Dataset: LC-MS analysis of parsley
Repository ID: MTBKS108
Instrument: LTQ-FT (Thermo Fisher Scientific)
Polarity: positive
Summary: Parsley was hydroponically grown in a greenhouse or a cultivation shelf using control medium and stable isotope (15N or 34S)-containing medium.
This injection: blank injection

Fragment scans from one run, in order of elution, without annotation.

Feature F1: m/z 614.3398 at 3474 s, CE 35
# M/Z	I(rel) [%]
602.798	23
600.147	48
597.803	29
596.370	93
583.095	36
579.632	73
578.543	100
577.216	39
567.759	42
547.992	25
537.403	29
533.513	25
521.284	31
478.890	26
445.240	84
434.028	33
323.240	23
265.175	28

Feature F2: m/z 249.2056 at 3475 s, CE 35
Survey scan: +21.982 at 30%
# M/Z	I(rel) [%]
231.174	13
228.180	5
208.052	10
203.104	3
193.188	4
175.039	12
173.032	100
160.981	3
158.998	3
151.144	3
137.042	3
132.887	2
117.029	13
114.973	37
100.992	5
95.065	2

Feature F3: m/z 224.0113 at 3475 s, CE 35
# M/Z	I(rel) [%]
209.931	2
208.154	23
207.115	24
206.035	7
205.178	3
203.020	2
200.924	10
182.878	100
165.195	2
153.066	8
152.139	2
123.014	3

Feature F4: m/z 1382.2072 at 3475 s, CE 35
# M/Z	I(rel) [%]
1364.763	66
1203.176	20
1099.857	100

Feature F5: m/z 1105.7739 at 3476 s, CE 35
# M/Z	I(rel) [%]
1087.825	100
1079.923	62
1076.498	71
1044.826	77
1041.684	60
1018.124	64
939.240	30
931.683	39

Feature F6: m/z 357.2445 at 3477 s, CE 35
# M/Z	I(rel) [%]
340.285	3
339.313	100
321.336	15
315.960	9
296.314	2
245.266	4
243.993	3

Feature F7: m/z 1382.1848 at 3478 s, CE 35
# M/Z	I(rel) [%]
1353.761	100
1338.428	36
1337.495	81

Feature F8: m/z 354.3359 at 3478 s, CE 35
# M/Z	I(rel) [%]
336.861	5
336.243	100
333.950	3
331.006	7
313.038	15
311.767	2
309.310	3
308.022	6
273.947	2
266.914	3
265.003	3
259.255	3
253.247	3
240.146	3
212.104	3

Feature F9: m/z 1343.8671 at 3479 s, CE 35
# M/Z	I(rel) [%]
1287.226	25
1247.709	100

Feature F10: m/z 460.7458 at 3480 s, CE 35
# M/Z	I(rel) [%]
443.384	100
442.140	39
433.816	6
431.068	11
424.232	11
419.865	16
419.047	33
415.047	20
414.150	15
410.163	5
404.718	6
403.321	6
401.883	6
395.916	7
352.310	6
311.225	15
310.376	8
299.993	9

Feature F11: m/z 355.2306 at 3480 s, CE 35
# M/Z	I(rel) [%]
337.267	100
336.322	45
331.733	8
327.386	23
326.400	83
319.240	9
313.700	42
312.309	3
295.187	2
283.318	3
268.119	2
266.961	4
261.251	3
253.193	2
226.896	3
161.108	3

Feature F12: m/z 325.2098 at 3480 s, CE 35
# M/Z	I(rel) [%]
307.166	9
283.855	2
269.134	100
268.164	90
213.078	3
212.075	2

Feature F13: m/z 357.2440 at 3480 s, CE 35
# M/Z	I(rel) [%]
340.352	3
339.320	100
333.727	5
326.281	2
321.235	9
315.893	15
258.287	3
245.221	4

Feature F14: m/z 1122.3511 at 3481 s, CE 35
# M/Z	I(rel) [%]
1095.209	2
991.249	21
990.186	100
986.295	3
891.384	3
890.206	39
879.192	6
878.072	21
790.044	4
778.187	16
766.136	3
678.141	10
547.295	5

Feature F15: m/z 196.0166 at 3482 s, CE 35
# M/Z	I(rel) [%]
178.116	10
177.131	11
173.049	2
168.159	4
163.082	5
154.816	100
153.047	4
152.054	4
151.064	4
139.010	12
138.047	83
135.139	3
132.978	4
88.950	5

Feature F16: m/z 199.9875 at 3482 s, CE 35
# M/Z	I(rel) [%]
182.074	2
158.938	100

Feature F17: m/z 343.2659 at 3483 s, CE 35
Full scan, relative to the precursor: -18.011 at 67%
# M/Z	I(rel) [%]
327.211	2
325.305	100
302.092	7
296.848	3

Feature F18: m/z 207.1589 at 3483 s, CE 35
# M/Z	I(rel) [%]
190.954	3
189.023	22
179.063	2
165.952	23
161.151	3
151.059	100
149.157	4
147.055	4
145.057	32
137.184	3
132.951	56
118.947	4
109.071	2
106.922	2
100.989	2
88.923	24

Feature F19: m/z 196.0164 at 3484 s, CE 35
# M/Z	I(rel) [%]
184.113	3
178.128	8
177.195	4
172.888	5
168.055	2
163.001	4
154.935	100
152.008	11
150.977	11
148.891	3
139.078	14
137.974	91
136.181	3
133.092	4
110.921	5
109.950	4
95.001	3
88.996	5

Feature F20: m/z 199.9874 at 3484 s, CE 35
# M/Z	I(rel) [%]
182.081	2
158.864	100

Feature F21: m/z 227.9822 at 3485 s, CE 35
# M/Z	I(rel) [%]
219.113	4
211.055	2
210.178	10
200.053	2
192.136	2
186.930	100

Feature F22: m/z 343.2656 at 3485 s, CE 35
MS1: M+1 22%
# M/Z	I(rel) [%]
325.289	100
307.342	4
301.883	6

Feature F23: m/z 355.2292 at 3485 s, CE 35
# M/Z	I(rel) [%]
340.823	2
338.277	5
337.346	100
335.408	2
326.391	90
319.299	6
313.893	41
301.102	2
266.980	4
243.260	3
171.019	2

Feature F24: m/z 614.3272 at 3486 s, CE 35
# M/Z	I(rel) [%]
605.315	45
599.813	36
597.251	80
596.067	49
579.291	21
578.297	15
576.969	31
572.967	31
570.882	15
567.984	100
555.886	15
554.835	21
547.286	13
542.889	28
517.700	56
509.559	37
449.252	16
199.139	41

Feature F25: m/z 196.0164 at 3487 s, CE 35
# M/Z	I(rel) [%]
178.025	16
176.891	5
172.866	3
164.987	3
154.967	100
152.065	6
151.156	5
139.110	15
138.164	73
135.945	2
134.992	5
123.857	2
121.078	2
110.000	4
89.001	2

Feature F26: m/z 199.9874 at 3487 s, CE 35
# M/Z	I(rel) [%]
182.079	2
158.933	100

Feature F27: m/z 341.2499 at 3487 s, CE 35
# M/Z	I(rel) [%]
334.377	2
325.309	100
307.073	4
302.013	5
297.249	5
247.226	5

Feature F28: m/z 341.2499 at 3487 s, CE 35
# M/Z	I(rel) [%]
323.260	100
312.382	8
305.281	4
299.989	5
247.264	4
146.947	2
121.099	4
108.892	3

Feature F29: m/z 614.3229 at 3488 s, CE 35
# M/Z	I(rel) [%]
604.552	21
596.276	100
595.456	26
591.645	8
586.942	7
585.457	8
568.011	14
500.279	7
442.139	16
425.166	17
415.497	8
363.977	14
337.398	8
335.163	7
242.069	7
225.233	8
223.132	13
221.168	7

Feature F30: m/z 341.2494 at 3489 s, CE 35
# M/Z	I(rel) [%]
323.279	100
322.174	2
312.347	5
305.088	7
283.191	5
247.294	5
195.102	2
187.060	2
173.020	3
159.109	2
148.928	2
135.118	4
121.108	2
109.128	3
